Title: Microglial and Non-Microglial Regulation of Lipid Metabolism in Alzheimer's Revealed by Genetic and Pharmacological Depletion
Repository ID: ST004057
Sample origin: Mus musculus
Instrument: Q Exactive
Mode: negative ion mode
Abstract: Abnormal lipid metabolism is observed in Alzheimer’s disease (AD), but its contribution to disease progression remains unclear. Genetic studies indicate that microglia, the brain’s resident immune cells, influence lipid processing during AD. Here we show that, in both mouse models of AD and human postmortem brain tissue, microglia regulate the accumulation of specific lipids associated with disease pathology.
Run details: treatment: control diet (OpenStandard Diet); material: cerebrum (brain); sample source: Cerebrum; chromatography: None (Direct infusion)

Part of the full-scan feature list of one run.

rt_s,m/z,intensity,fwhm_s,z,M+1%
88,627.951,2.0e4,12,-,-
89,958.918,5.0e5,17,-,-
89,876.427,2.5e5,18,-,-
89,767.935,2.2e5,40,-,-
89,841.923,2.2e5,18,-,-
89,859.426,1.9e5,40,2,141
89,726.941,1.9e5,35,-,-
89,833.927,1.7e5,17,-,-
89,734.939,1.7e5,18,-,-
89,893.428,1.7e5,6,-,-
89,900.923,1.7e5,18,1,19
89,883.923,1.6e5,17,-,-
89,933.920,1.3e5,19,-,-
89,668.443,1.2e5,18,-,-
89,718.440,9.6e4,19,-,-
89,761.898,9.0e4,5,-,-
89,588.953,8.6e4,25,-,-
89,701.439,8.6e4,16,-,-
89,741.940,8.0e4,18,-,-
89,993.421,7.8e4,17,-,-
89,608.941,7.8e4,7,-,-
89,975.415,7.0e4,6,-,-
89,874.923,7.0e4,18,-,-
89,560.953,6.5e4,7,-,-
89,658.948,6.1e4,16,-,-
89,578.912,6.1e4,19,-,-
89,961.884,6.1e4,15,-,-
89,735.441,5.9e4,16,-,-
89,633.939,5.4e4,7,-,-
89,601.445,5.0e4,18,-,-
89,638.950,4.6e4,28,-,-
89,766.928,4.0e4,6,-,-
89,692.444,3.8e4,6,-,-
89,962.386,2.9e4,15,-,-
89,723.949,2.7e4,9,-,-
89,853.948,2.7e4,28,-,-
89,872.922,2.0e4,6,-,-
89,783.929,1.7e5,18,-,-
89,828.896,7.7e4,19,-,-
89,788.940,5.9e4,31,-,-
89,793.936,5.6e4,7,-,-
89,888.934,4.8e4,18,-,-
89,587.952,3.6e4,5,-,-
89,905.618,3.1e4,7,-,-
89,568.951,3.0e4,23,-,-
89,652.949,2.8e4,4,-,-
89,836.941,2.6e4,6,-,-
89,945.386,2.1e4,6,-,-
90,943.424,1.2e5,17,-,-
90,942.418,1.2e5,16,-,-
90,843.932,5.4e4,15,-,-
90,609.453,5.2e4,8,-,-
90,968.423,3.8e4,7,-,-
90,875.427,3.5e4,8,-,-
90,681.471,3.3e4,16,-,-
90,845.896,3.3e4,38,-,-
90,722.511,2.9e4,7,-,-
90,748.524,2.6e4,5,-,-
90,800.541,2.4e4,6,-,-
90,581.292,2.1e4,7,-,-
90,845.644,2.1e4,14,-,-
90,611.093,2.0e4,9,-,-
90,749.993,1.9e4,4,-,-
90,736.933,1.9e4,6,-,-
91,710.431,6.6e4,5,-,-
91,795.899,4.1e4,8,-,-
91,907.634,3.5e4,12,-,-
91,617.401,3.3e4,15,-,-
91,600.510,3.1e4,5,-,-
91,748.946,2.8e4,5,-,-
91,835.623,2.7e4,5,-,-
91,816.529,2.5e4,4,-,-
91,975.780,2.2e4,14,-,-
91,860.589,1.9e4,3,-,-
91,927.883,3.7e4,7,-,-
91,806.544,2.9e4,6,-,-
91,705.453,2.1e4,5,-,-
91,765.565,2.1e4,4,-,-
91,575.281,2.0e4,9,-,-
93,742.441,2.4e4,7,-,-
94,718.957,2.7e4,5,-,-
95,788.973,4.0e4,26,-,-
95,886.889,2.2e4,4,-,-
95,570.915,2.0e4,13,-,-
95,653.944,1.6e4,6,-,-
96,857.929,6.9e4,15,-,-
96,972.914,5.6e4,13,-,-
96,575.954,5.0e4,12,-,-
96,977.880,4.1e4,33,-,-
96,672.953,2.9e4,8,-,-
96,652.949,2.4e4,7,-,-
96,877.888,2.0e4,14,-,-
96,603.911,1.7e4,6,-,-
96,842.930,5.6e5,39,-,-
96,908.921,5.0e5,39,-,-
96,892.926,4.2e5,34,-,-
96,992.920,2.7e5,21,1,14
96,843.431,2.2e5,15,-,-
96,780.948,1.4e5,10,-,-
96,959.923,1.4e5,15,-,-
96,851.429,9.5e4,15,-,-
96,801.432,8.1e4,15,-,-
96,816.925,7.0e4,5,-,-
96,880.942,6.7e4,10,-,-
96,978.885,4.5e4,16,-,-
96,878.494,4.2e4,9,-,-
96,835.434,3.3e4,5,-,-
96,816.529,3.1e4,2,-,-
96,570.950,3.0e4,11,-,-
96,872.921,2.9e4,12,-,-
96,830.945,2.8e4,11,-,-
96,598.957,2.7e4,5,-,-
96,895.389,2.6e4,10,-,-
96,753.900,2.6e4,5,-,-
96,761.514,2.4e4,25,-,-
96,688.480,2.3e4,7,-,-
96,746.946,2.2e4,5,-,-
96,596.956,2.1e4,17,-,-
96,764.520,2.1e4,9,-,-
96,635.949,1.8e4,6,-,-
96,586.957,1.8e4,4,-,-
97,924.917,9.0e4,14,2,60
97,806.930,7.6e4,14,-,-
97,842.425,7.1e4,17,-,-
97,730.951,5.6e4,14,-,-
97,753.954,3.6e4,4,-,-
97,899.918,2.8e4,5,-,-
97,829.397,2.7e4,12,-,-
97,553.968,2.4e4,20,-,-
97,756.379,2.2e4,18,-,-
97,901.927,2.1e4,6,-,-
97,877.432,1.8e4,4,-,-
97,811.895,7.7e4,36,-,-
97,996.971,3.4e4,10,-,-
97,803.898,2.9e4,5,-,-
97,825.432,2.5e4,18,-,-
97,962.970,2.4e4,13,-,-
97,659.547,2.3e4,9,-,-
97,838.937,2.2e4,17,-,-
97,594.960,2.0e4,3,-,-
98,722.949,1.7e4,7,-,-
98,775.436,2.1e4,6,-,-
98,746.405,1.9e4,4,-,-
99,861.891,7.1e4,31,-,-
99,984.919,3.2e4,5,-,-
99,773.945,2.2e4,8,-,-
99,721.519,2.0e4,8,-,-
99,902.950,1.8e4,3,-,-
100,994.880,5.7e4,15,-,-
100,642.447,4.1e4,10,-,-
100,723.949,2.3e4,12,-,-
100,612.914,2.2e4,7,-,-
100,819.946,2.1e4,3,-,-
100,988.841,2.1e4,7,-,-
100,995.382,3.2e4,6,-,-
100,812.534,2.6e4,5,-,-
100,703.904,2.4e4,8,-,-
100,800.541,2.4e4,6,-,-
100,846.938,2.0e4,5,-,-
100,889.934,2.0e4,7,-,-
100,568.952,1.9e4,15,-,-
100,629.410,1.8e4,6,-,-
101,652.449,2.5e4,5,-,-
101,611.908,2.3e4,7,-,-
102,619.915,3.4e4,16,-,-
102,729.404,3.0e4,7,-,-
102,812.397,2.6e4,18,-,-
102,974.829,2.4e4,4,-,-
102,596.415,2.2e4,14,-,-
102,707.939,2.2e4,5,-,-
102,805.518,2.0e4,9,-,-
102,702.445,1.9e4,6,-,-
102,879.498,2.3e4,51,-,-
102,587.969,2.2e4,12,-,-
102,744.950,1.5e4,7,-,-
103,718.941,2.9e4,10,-,-
103,806.544,2.3e4,4,-,-
103,701.510,2.2e4,13,-,-
103,786.897,2.1e4,5,-,-
103,585.952,1.9e4,3,-,-
103,865.499,3.5e4,11,-,-
103,725.439,2.7e4,5,-,-
103,572.959,2.7e4,34,-,-
103,562.917,2.5e4,7,-,-
103,879.394,2.1e4,9,-,-
103,836.893,2.0e4,6,-,-
103,753.901,2.0e4,8,-,-
103,644.957,1.8e4,26,-,-
104,791.937,6.9e4,4,-,-
104,673.952,2.7e4,16,-,-
104,827.436,2.6e4,17,-,-
104,724.430,2.3e4,5,-,-
104,905.618,2.2e4,40,-,-
104,851.931,2.1e4,23,-,-
104,603.947,1.9e4,8,-,-
104,895.892,1.8e4,3,-,-
104,860.589,1.6e4,3,-,-
104,721.941,2.1e4,7,-,-
104,691.373,1.7e4,5,-,-
104,738.958,1.5e4,4,-,-
